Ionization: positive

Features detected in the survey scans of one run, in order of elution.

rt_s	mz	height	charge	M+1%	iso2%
925	245.883	3.5e1	-	-	-
925	145.963	3.2e1	-	-	-
925	644.605	2.5e1	-	-	-
925	593.587	2.3e1	-	-	-
925	470.463	1.1e1	-	-	-
926	548.518	4.1e1	-	-	-
926	580.577	3.6e1	-	-	-
926	616.588	2.6e1	-	-	-
926	482.481	2.4e1	-	-	-
926	156.995	1.7e1	-	-	-
926	654.586	1.6e1	-	-	-
926	700.684	1.3e1	-	-	-
926	524.516	4.0e1	-	-	-
926	634.634	2.8e1	-	-	-
926	256.924	2.2e1	-	-	-
926	621.609	1.8e1	-	-	-
926	613.630	9.1e0	-	-	-
927	592.575	4.2e1	-	-	-
927	102.134	2.7e1	-	-	-
927	560.522	2.4e1	-	-	-
927	532.481	1.9e1	-	-	-
927	518.475	1.9e1	-	-	-
927	527.520	1.7e1	-	-	-
927	704.710	1.3e1	-	-	-
928	508.499	3.3e1	-	-	-
928	553.564	2.8e1	-	-	-
928	102.129	2.1e1	-	-	-
928	637.651	1.7e1	-	-	-
928	124.969	1.1e1	-	-	-
928	245.890	3.6e1	-	-	-
928	632.616	3.4e1	-	-	-
928	138.985	2.7e1	-	-	-
928	570.488	1.3e1	-	-	-
928	101.969	1.1e1	-	-	-
928	158.982	1.0e1	-	-	-
929	574.540	2.8e1	-	-	-
929	506.484	2.3e1	-	-	-
929	676.655	2.2e1	-	-	-
929	674.647	2.0e1	-	-	-
929	178.997	9.1e0	-	-	-
930	144.990	5.9e1	-	-	-
930	564.559	5.1e1	-	-	-
930	510.498	4.1e1	-	-	-
930	534.506	3.7e1	-	-	-
930	648.639	3.7e1	-	-	-
930	115.968	3.3e1	-	-	-
930	507.277	3.0e1	-	-	-
930	512.522	2.7e1	-	-	-
930	317.290	2.0e1	-	-	-
930	646.625	2.9e1	-	-	-
930	652.666	2.1e1	-	-	-
930	182.197	1.8e1	-	-	-
930	599.534	8.6e0	-	-	-
931	622.632	4.2e1	-	-	-
931	649.643	2.7e1	-	-	-
931	335.314	2.3e1	-	-	-
931	584.628	1.2e1	-	-	-
931	536.526	4.5e1	-	-	-
931	138.982	2.9e1	-	-	-
931	618.592	2.8e1	-	-	-
931	569.596	2.0e1	-	-	-
931	535.515	1.9e1	-	-	-
931	558.513	1.7e1	-	-	-
931	601.546	1.6e1	-	-	-
932	141.988	5.2e1	-	-	-
932	608.616	5.0e1	1	49	-
932	650.667	3.6e1	-	-	-
932	508.490	3.0e1	-	-	-
932	506.475	2.7e1	-	-	-
932	605.587	2.6e1	-	-	-
932	927.244	2.0e1	-	-	-
932	528.561	1.7e1	-	-	-
932	500.505	1.3e1	-	-	-
932	140.996	5.4e1	-	-	-
932	540.560	4.8e1	-	-	-
932	113.016	4.8e1	-	-	-
932	526.539	3.8e1	-	-	-
932	660.654	2.6e1	-	-	-
932	570.588	1.6e1	-	-	-
932	587.542	1.1e1	-	-	-
933	630.589	3.1e1	-	-	-
933	658.623	2.7e1	-	-	-
933	664.667	2.3e1	-	-	-
933	626.662	1.1e1	-	-	-
933	606.601	4.5e1	-	-	-
933	562.535	4.4e1	-	-	-
933	618.600	2.9e1	-	-	-
933	142.992	2.5e1	-	-	-
933	547.499	2.3e1	-	-	-
933	470.474	1.5e1	-	-	-
933	505.251	1.1e1	-	-	-
934	604.590	3.8e1	-	-	-
934	498.515	2.4e1	-	-	-
934	165.998	2.4e1	-	-	-
934	103.959	1.8e1	-	-	-
934	661.650	1.6e1	-	-	-
934	653.675	1.2e1	-	-	-
934	622.617	4.4e1	-	-	-
934	593.276	1.8e1	-	-	-
934	645.617	1.8e1	-	-	-
934	629.586	1.0e1	-	-	-
935	608.605	4.9e1	-	-	-
935	536.517	4.4e1	-	-	-
935	115.972	3.5e1	-	-	-
935	284.914	2.9e1	-	-	-
935	715.175	2.0e1	-	-	-
935	665.685	1.6e1	-	-	-
935	617.603	1.5e1	-	-	-
935	590.567	4.4e1	-	-	-
935	582.603	3.7e1	-	-	-
935	634.638	3.4e1	-	-	-
935	591.566	2.7e1	-	-	-
935	586.535	2.1e1	-	-	-
935	519.371	1.5e1	-	-	-
936	522.509	4.1e1	-	-	-
936	621.614	3.1e1	-	-	-
936	567.570	3.1e1	-	-	-
936	138.979	2.9e1	-	-	-
936	186.985	2.9e1	-	-	-
936	640.674	1.3e1	-	-	-
936	594.591	5.0e1	-	-	-
936	620.614	4.2e1	-	-	-
936	145.960	3.2e1	-	-	-
936	100.960	1.6e1	-	-	-
937	550.536	5.8e1	-	-	-
937	592.580	5.4e1	-	-	-
937	616.583	4.2e1	-	-	-
937	385.351	2.1e1	-	-	-
937	714.677	2.0e1	-	-	-
937	730.726	1.1e1	-	-	-
937	447.257	1.0e1	-	-	-
937	399.318	9.1e0	-	-	-
937	140.999	5.0e1	-	-	-
937	538.536	4.9e1	-	-	-
937	581.583	2.9e1	-	-	-
937	114.018	1.6e1	-	-	-
937	217.109	8.1e0	-	-	-
938	631.588	2.1e1	-	-	-
938	561.524	2.1e1	-	-	-
938	525.532	2.0e1	-	-	-
938	675.668	1.4e1	-	-	-
938	619.595	2.6e1	-	-	-
938	642.589	2.5e1	1	56	-
938	639.648	2.0e1	-	-	-
938	521.492	1.9e1	-	-	-
938	509.474	1.7e1	-	-	-
939	580.594	5.9e1	-	-	-
939	550.547	4.8e1	-	-	-
939	622.625	4.2e1	-	-	-
939	588.550	4.2e1	-	-	-
939	115.967	2.5e1	-	-	-
939	586.525	2.4e1	-	-	-
939	514.530	1.8e1	-	-	-
939	103.960	1.3e1	-	-	-
939	524.516	4.2e1	-	-	-
939	610.623	3.4e1	-	-	-
939	607.596	2.7e1	-	-	-
939	508.482	2.6e1	-	-	-
939	600.558	2.4e1	-	-	-
939	555.570	2.1e1	-	-	-
940	632.607	3.8e1	-	-	-
940	602.572	3.4e1	-	-	-
940	186.988	3.3e1	-	-	-
940	284.916	2.8e1	-	-	-
940	567.583	2.7e1	-	-	-
940	614.562	2.5e1	-	-	-
940	580.576	4.2e1	-	-	-
940	551.538	3.0e1	-	-	-
940	101.014	2.0e1	-	-	-
941	650.659	3.7e1	-	-	-
941	560.515	2.9e1	-	-	-
941	523.505	2.3e1	-	-	-
941	721.724	1.1e1	-	-	-
941	502.446	8.1e0	-	-	-
941	138.982	1.9e1	-	-	-
942	644.616	2.4e1	-	-	-
942	603.570	2.4e1	-	-	-
942	686.640	2.2e1	-	-	-
942	670.645	1.8e1	-	-	-
942	521.484	1.5e1	-	-	-
942	113.968	9.1e0	-	-	-
942	664.663	3.4e1	-	-	-
942	687.656	1.7e1	-	-	-
943	581.587	2.9e1	-	-	-
943	547.509	1.5e1	-	-	-
943	103.957	1.5e1	-	-	-
943	714.691	1.1e1	-	-	-
943	223.996	4.2e1	-	-	-
943	567.562	3.2e1	-	-	-
943	591.576	3.1e1	-	-	-
943	609.609	3.0e1	-	-	-
943	653.667	2.3e1	-	-	-
943	704.702	2.3e1	-	-	-
943	544.482	1.3e1	-	-	-
943	695.643	1.0e1	-	-	-
944	576.548	5.4e1	-	-	-
944	536.516	4.2e1	-	-	-
944	758.476	4.1e1	-	-	-
944	635.620	2.7e1	-	-	-
944	102.132	2.5e1	-	-	-
